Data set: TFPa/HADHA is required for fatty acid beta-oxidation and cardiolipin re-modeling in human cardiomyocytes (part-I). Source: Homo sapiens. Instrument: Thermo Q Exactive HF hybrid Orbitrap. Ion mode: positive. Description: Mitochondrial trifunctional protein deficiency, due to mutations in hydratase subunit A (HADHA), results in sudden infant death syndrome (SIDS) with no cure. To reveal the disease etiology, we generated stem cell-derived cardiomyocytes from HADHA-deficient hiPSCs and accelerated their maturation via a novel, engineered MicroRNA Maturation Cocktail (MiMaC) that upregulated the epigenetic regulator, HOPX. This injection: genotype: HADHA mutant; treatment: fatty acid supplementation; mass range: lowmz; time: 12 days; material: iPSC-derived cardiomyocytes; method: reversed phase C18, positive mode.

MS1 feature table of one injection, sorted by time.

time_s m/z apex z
674 663.4540 2.1e5 -
674 1053.9611 5.1e5 -
674 590.5590 4.9e5 1
674 153.1387 2.7e5 -
675 819.7795 2.3e5 -
675 959.8741 1.2e6 -
675 865.8327 3.6e5 -
675 149.0163 2.7e5 -
675 846.8000 2.2e5 -
675 563.5400 1.6e6 1
675 842.7655 1.2e6 1
675 589.5554 1.1e6 -
675 963.8252 1.1e6 -
675 537.5243 9.5e5 1
675 748.6968 8.4e5 1
675 811.7946 5.6e5 -
675 815.7463 4.5e5 1
675 869.7842 4.4e5 -
675 304.2121 2.9e5 -
675 239.2118 2.3e5 -
675 880.8689 2.0e5 1
676 158.0302 2.1e5 -
676 845.7961 3.7e5 -
676 920.9009 3.5e5 1
676 1012.9235 2.8e5 1
676 753.6516 1.8e5 -
677 867.7778 2.4e6 1
677 841.7622 1.7e6 -
677 864.8292 1.7e6 -
677 1026.9425 1.2e6 1
677 810.7910 1.1e6 -
677 838.8134 1.0e6 1
677 1040.9579 8.7e5 1
677 932.9017 7.2e5 1
677 906.8849 6.9e5 1
677 1052.9578 6.2e5 -
677 135.0838 5.8e5 -
677 946.9174 5.6e5 1
677 892.8318 3.8e5 1
677 977.7931 2.4e5 1
677 964.8272 2.1e5 -
677 866.8182 2.1e5 1
677 1054.9645 2.0e5 -
677 988.8379 1.3e6 1
677 1013.8510 1.2e6 -
677 888.8378 1.2e6 1
677 912.8380 1.2e6 -
677 1066.9731 3.6e5 1
677 1078.9735 3.0e5 1
677 353.2519 2.8e5 -
677 918.8471 2.7e5 1
677 1092.9880 2.0e5 1
678 149.0301 2.6e5 -
679 130.1639 3.6e5 -
679 214.0332 2.0e5 -
679 1014.8543 8.8e5 1
679 774.7118 2.2e5 -
679 214.1054 4.5e5 -
680 917.7929 4.3e5 1
680 187.0575 5.1e5 -
681 1039.8664 6.9e5 -
681 938.8540 6.5e5 1
681 943.8081 4.6e5 1
681 239.2247 2.5e5 -
681 214.1088 2.4e5 -
681 218.0844 2.0e5 -
681 1034.9110 1.8e6 1
681 138.0914 2.7e5 -
681 1104.9881 2.1e5 1
681 371.2407 2.0e5 -
682 492.4047 1.5e6 1
682 352.2483 1.3e6 -
682 324.2169 1.1e6 -
682 225.2092 7.7e5 -
682 317.1149 5.5e5 -
682 279.1411 4.7e5 -
682 464.3734 4.2e5 1
682 480.3953 3.3e5 -
682 213.1909 3.2e5 -
682 210.0842 2.6e5 -
682 256.8207 2.0e5 -
682 211.1936 1.1e6 -
682 1040.8701 4.9e5 1
682 265.1436 4.2e5 -
682 579.2928 2.6e5 -
682 894.7963 2.6e5 1
682 800.7277 2.6e5 1
682 663.4540 2.1e5 -
683 325.2204 2.3e5 -
683 893.7929 4.1e5 -
683 436.3422 3.4e5 -
683 303.1469 2.3e5 -
684 1061.9298 4.8e5 1
684 920.8123 4.7e5 1
684 226.9513 4.0e5 -
684 130.1531 2.8e5 -
684 1065.8816 2.5e5 1
684 750.5585 2.3e5 -
684 131.1563 2.1e5 -
684 984.9321 1.9e5 1
684 216.9228 4.5e5 -
684 279.1736 3.1e5 -
684 277.9104 2.0e5 -
684 166.0976 1.9e5 -
685 324.1999 1.8e5 -
686 919.8085 8.3e5 -
686 435.3218 3.2e5 -
686 218.9198 2.2e5 -
686 914.8536 1.5e6 1
686 167.0339 7.9e5 -
686 1060.9263 6.5e5 -
687 963.8353 2.0e6 -
687 132.1383 1.1e6 -
687 1002.9423 9.7e5 1
687 940.8706 9.2e5 -
687 1016.9575 6.7e5 1
687 945.8236 3.7e5 1
687 953.7924 2.3e5 1
687 988.9221 2.2e5 -
687 1042.9737 4.1e5 1
687 1087.9455 3.7e5 1
687 927.7784 2.0e5 1
688 214.1054 4.2e5 -
688 135.0838 6.0e5 -
688 130.1648 3.8e5 -
688 214.1088 2.3e5 -
688 210.0584 2.1e5 -
689 911.8039 2.5e6 1
689 964.8378 1.3e6 1
689 976.9268 1.2e6 1
689 885.7884 9.4e5 1
689 950.9118 6.5e5 1
689 941.8726 6.4e5 1
689 939.8248 5.8e5 -
689 279.1772 3.7e5 -
689 1086.9418 2.8e5 -
689 990.9413 7.0e5 1
689 338.2327 6.6e5 -
689 1028.9580 6.5e5 1
689 964.9242 3.3e5 1
689 368.2702 3.2e5 -
690 214.1463 2.6e5 -
690 279.1450 4.3e5 -
690 151.0275 2.4e5 -
690 130.1613 6.3e5 -
690 966.8863 2.6e5 -
690 142.0040 2.1e5 -
691 888.8381 4.7e5 1
691 1055.9764 2.7e5 1
691 1068.9887 2.1e5 1
691 323.1966 6.0e5 -
691 867.7780 2.0e5 -
692 214.1019 9.9e5 -
692 135.0838 5.3e5 -
692 893.7934 2.1e5 1
692 214.0336 2.0e5 -
692 254.8240 1.8e5 -
692 989.8512 1.1e6 1
692 1015.8674 5.8e5 1
692 214.0740 4.1e5 -
692 227.2064 2.2e5 -
692 206.8940 1.9e5 -
693 836.8071 3.1e5 1
693 217.9673 1.8e5 -
693 862.8231 5.3e5 1
693 283.2745 4.0e5 -
693 279.1524 8.2e5 -
693 371.3165 2.1e5 -
693 1080.9881 2.0e5 1
694 149.0202 5.3e5 -
695 808.7894 7.1e5 -
695 304.2066 6.0e5 -
695 795.7773 5.2e5 -
695 288.2767 4.2e5 -
695 131.0855 3.6e5 -
695 780.7581 3.4e5 -
695 181.1707 2.6e6 2
695 257.2263 2.4e6 -
695 203.1794 2.2e6 1
695 229.1952 1.5e6 -
695 313.2889 1.4e6 1
695 181.4216 1.4e6 -
695 370.3825 1.3e6 -
695 1012.9179 1.3e6 -
695 217.1951 1.1e6 -
695 133.1012 9.6e5 -
695 181.4267 9.2e5 -
695 360.8330 8.5e5 -
695 301.2890 8.3e5 -
695 129.1023 7.5e5 -
695 258.2298 7.5e5 -
695 193.1952 6.3e5 -
695 241.1952 5.9e5 -
695 179.1794 5.5e5 -
695 187.1481 5.1e5 -
695 121.1013 2.8e5 -
696 707.6708 2.4e6 1
696 378.1765 9.3e5 -
696 360.8268 8.6e5 -
696 745.6264 7.1e5 -
